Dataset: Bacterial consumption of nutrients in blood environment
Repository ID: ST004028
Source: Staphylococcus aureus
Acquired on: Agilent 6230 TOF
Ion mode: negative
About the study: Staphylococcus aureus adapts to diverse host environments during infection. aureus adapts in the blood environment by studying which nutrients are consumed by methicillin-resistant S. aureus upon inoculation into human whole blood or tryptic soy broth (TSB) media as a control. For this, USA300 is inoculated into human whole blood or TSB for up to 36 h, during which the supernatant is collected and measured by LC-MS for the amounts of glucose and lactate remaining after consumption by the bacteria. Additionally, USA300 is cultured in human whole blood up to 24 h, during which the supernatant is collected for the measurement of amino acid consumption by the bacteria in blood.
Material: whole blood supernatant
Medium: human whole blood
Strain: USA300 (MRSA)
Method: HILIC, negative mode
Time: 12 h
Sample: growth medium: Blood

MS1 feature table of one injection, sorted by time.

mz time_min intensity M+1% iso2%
482.859 16.11 6.8e3 - -
324.916 16.11 6.0e3 - -
391.906 16.13 6.0e3 - -
190.931 16.14 7.2e3 - -
452.862 16.14 6.6e3 - -
498.840 16.14 6.5e3 - -
468.861 16.16 6.5e3 - -
462.849 16.16 6.5e3 - -
500.850 16.18 7.8e3 - -
522.829 16.19 7.3e3 - -
290.937 16.21 1.2e4 - -
376.906 16.21 9.1e3 - -
358.914 16.21 7.4e3 - -
446.872 16.21 6.4e3 - -
362.889 16.23 1.3e4 - -
186.970 16.23 8.8e3 - -
407.900 16.23 7.6e3 - -
506.858 16.24 6.8e3 - -
454.851 16.24 6.6e3 - -
470.861 16.24 6.0e3 - -
258.919 16.26 8.7e3 - -
196.948 16.28 1.1e4 - -
240.935 16.28 9.4e3 - -
532.829 16.28 7.4e3 - -
476.854 16.28 6.8e3 - -
450.859 16.28 6.3e3 - -
358.910 16.31 6.6e3 - -
246.943 16.31 6.2e3 - -
111.005 16.33 1.1e4 - -
466.867 16.33 8.1e3 - -
524.830 16.33 7.5e3 - -
448.857 16.33 6.7e3 - -
482.852 16.33 6.5e3 - -
1021.637 16.36 1.2e4 - -
438.879 16.36 8.1e3 - -
550.852 16.36 7.5e3 - -
318.921 16.36 6.5e3 - -
182.986 16.36 6.0e3 - -
444.890 16.38 8.2e3 - -
206.960 16.38 7.7e3 - -
352.916 16.38 7.0e3 - -
424.887 16.38 6.5e3 - -
175.967 16.39 7.9e3 - -
490.860 16.39 6.2e3 - -
412.906 16.43 1.0e4 - -
452.857 16.43 6.6e3 - -
240.935 16.44 9.8e3 - -
294.946 16.44 7.1e3 - -
340.913 16.44 6.5e3 - -
196.950 16.46 9.4e3 - -
438.882 16.46 8.4e3 - -
116.955 16.46 6.7e3 - -
281.939 16.48 9.5e3 - -
222.949 16.48 7.3e3 - -
472.890 16.49 8.6e3 - -
522.832 16.49 8.6e3 - -
506.862 16.49 7.3e3 - -
468.865 16.49 6.6e3 - -
318.925 16.49 6.2e3 - -
342.987 16.53 1.0e4 - -
438.876 16.53 9.1e3 - -
1035.802 16.53 8.9e3 - -
468.857 16.53 6.2e3 - -
376.909 16.54 1.0e4 - -
258.921 16.54 9.2e3 - -
98.968 16.54 9.0e3 - -
322.921 16.54 8.9e3 - -
312.909 16.54 7.4e3 - -
470.869 16.54 6.5e3 - -
528.837 16.54 6.0e3 - -
250.961 16.59 9.4e3 - -
528.844 16.61 6.4e3 - -
111.865 16.63 1.2e4 - -
400.898 16.63 7.3e3 - -
190.933 16.63 6.6e3 - -
209.960 16.64 1.9e4 - -
376.906 16.64 7.7e3 - -
452.865 16.64 7.6e3 - -
338.902 16.64 7.3e3 - -
462.855 16.64 7.1e3 - -
362.888 16.66 1.6e4 - -
186.969 16.66 1.0e4 - -
436.875 16.66 7.0e3 - -
444.879 16.66 6.5e3 - -
486.867 16.69 8.4e3 - -
294.894 16.71 8.8e3 - -
354.919 16.71 8.1e3 - -
294.944 16.71 7.6e3 - -
582.830 16.71 6.4e3 - -
262.928 16.73 1.0e4 - -
484.871 16.74 7.9e3 - -
252.940 16.74 7.8e3 - -
454.859 16.74 7.1e3 - -
490.873 16.74 6.7e3 - -
358.988 16.78 1.3e4 - -
342.993 16.78 1.0e4 - -
195.936 16.78 6.5e3 - -
94.011 16.78 6.5e3 - -
534.846 16.78 6.3e3 - -
217.020 16.78 6.1e3 - -
358.911 16.79 7.2e3 - -
452.859 16.79 7.1e3 - -
446.872 16.81 6.7e3 - -
340.919 16.81 5.9e3 - -
360.895 16.84 6.9e3 - -
482.860 16.84 6.1e3 - -
530.826 16.86 6.4e3 - -
466.872 16.87 8.2e3 - -
500.849 16.87 7.7e3 - -
434.869 16.89 7.1e3 - -
448.857 16.89 6.1e3 - -
462.854 16.89 6.0e3 - -
396.908 16.91 6.0e3 - -
196.946 16.92 1.1e4 - -
454.864 16.92 8.0e3 - -
128.971 16.94 1.5e4 - -
284.944 16.94 9.5e3 - -
532.831 16.94 7.7e3 - -
352.915 16.94 7.0e3 - -
354.918 16.94 6.8e3 - -
528.839 16.94 6.2e3 - -
262.932 16.96 8.4e3 - -
252.935 16.96 8.4e3 - -
212.959 16.97 1.2e4 - -
486.867 16.97 8.1e3 - -
444.886 16.97 8.0e3 - -
294.946 16.97 7.7e3 - -
422.863 16.99 6.9e3 - -
476.856 16.99 6.8e3 - -
1038.003 17.01 9.9e3 - -
468.862 17.01 6.4e3 - -
391.905 17.01 6.2e3 - -
262.928 17.02 8.5e3 - -
90.135 17.04 1.4e4 - -
159.979 17.04 1.1e4 - -
211.957 17.04 9.0e3 - -
209.956 17.06 1.9e4 - -
211.960 17.06 1.1e4 - -
432.870 17.06 8.7e3 - -
111.003 17.06 6.4e3 - -
522.834 17.07 7.2e3 - -
446.867 17.07 6.0e3 - -
506.861 17.09 7.3e3 - -
315.926 17.09 5.9e3 - -
212.960 17.11 1.5e4 - -
492.841 17.12 6.2e3 - -
235.032 17.12 6.2e3 - -
468.859 17.12 5.9e3 - -
342.993 17.14 9.7e3 - -
116.951 17.14 6.8e3 - -
335.926 17.14 6.1e3 - -
362.889 17.16 1.6e4 - -
289.943 17.17 1.0e4 - -
308.922 17.19 7.7e3 - -
360.892 17.19 6.9e3 - -
436.873 17.19 6.0e3 - -
352.915 17.21 7.6e3 - -
268.971 17.21 6.0e3 - -
336.924 17.21 5.9e3 - -
482.861 17.22 6.6e3 - -
294.946 17.24 7.2e3 - -
374.908 17.27 9.2e3 - -
240.935 17.27 9.0e3 - -
422.861 17.27 7.2e3 - -
484.869 17.27 7.1e3 - -
318.934 17.27 7.0e3 - -
222.950 17.27 6.9e3 - -
522.829 17.29 7.2e3 - -
462.853 17.32 6.1e3 - -
212.954 17.34 1.2e4 - -
490.869 17.34 7.1e3 - -
522.837 17.34 6.9e3 - -
524.829 17.34 6.9e3 - -
335.927 17.36 6.0e3 - -
312.908 17.37 8.5e3 - -
306.927 17.39 9.7e3 - -
318.926 17.39 7.3e3 - -
462.847 17.39 6.7e3 - -
240.932 17.41 1.2e4 - -
454.858 17.42 7.8e3 - -
424.883 17.42 7.4e3 - -
544.836 17.42 6.5e3 - -
358.907 17.42 6.3e3 - -
352.918 17.44 7.7e3 - -
474.874 17.44 7.3e3 - -
222.950 17.44 6.1e3 - -
90.133 17.46 1.4e4 - -
290.998 17.46 6.8e3 - -
190.934 17.47 7.9e3 - -
444.888 17.49 7.8e3 - -
486.872 17.51 9.1e3 - -
258.919 17.51 8.8e3 - -
534.851 17.51 6.9e3 - -
195.936 17.51 6.8e3 - -
446.874 17.51 6.7e3 - -
276.922 17.51 6.6e3 - -
468.868 17.51 6.1e3 - -
236.952 17.52 8.3e3 - -
209.957 17.54 1.9e4 - -
1038.003 17.54 8.8e3 - -
